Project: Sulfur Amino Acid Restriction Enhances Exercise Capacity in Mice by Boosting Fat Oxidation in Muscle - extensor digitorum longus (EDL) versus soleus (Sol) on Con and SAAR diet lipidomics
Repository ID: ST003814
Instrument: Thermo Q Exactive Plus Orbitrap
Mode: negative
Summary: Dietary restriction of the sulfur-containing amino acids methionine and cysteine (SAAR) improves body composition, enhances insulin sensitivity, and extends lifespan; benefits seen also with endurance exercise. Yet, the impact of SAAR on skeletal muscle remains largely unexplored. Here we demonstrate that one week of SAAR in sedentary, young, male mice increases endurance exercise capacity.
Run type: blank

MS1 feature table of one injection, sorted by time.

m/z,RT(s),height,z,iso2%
758.958,686,3.6e4,1,-
255.360,686,3.0e4,3,-
323.296,686,2.9e4,-,-
327.254,686,1.9e4,-,-
753.578,686,1.9e4,-,-
257.948,686,1.7e4,-,-
304.935,686,1.5e4,-,-
425.364,688,2.8e4,-,-
803.636,688,2.4e4,-,-
518.124,688,1.8e4,-,-
257.689,688,1.8e4,-,-
331.177,688,1.5e4,-,-
481.463,689,3.4e4,-,-
473.307,689,3.0e4,-,-
731.595,689,1.9e4,-,-
317.124,689,1.8e4,-,-
463.234,689,1.6e4,-,-
287.150,689,1.5e4,-,-
650.950,689,1.5e4,-,-
665.966,689,1.4e4,-,-
351.252,691,3.8e4,-,-
474.286,691,1.9e4,-,-
444.910,691,1.5e4,-,-
237.871,691,1.5e4,-,-
663.969,691,1.5e4,-,-
823.624,691,1.4e4,-,-
357.853,692,2.8e4,-,-
336.291,692,2.7e4,-,-
437.208,692,2.6e4,-,-
255.954,692,2.1e4,-,-
817.584,692,2.0e4,-,-
299.114,692,1.9e4,-,-
238.913,692,1.8e4,-,-
270.208,692,1.8e4,-,-
609.511,692,1.8e4,-,-
257.953,692,1.6e4,-,-
387.203,692,1.6e4,-,-
290.874,692,1.6e4,-,-
626.502,692,1.5e4,-,-
789.665,692,1.5e4,-,-
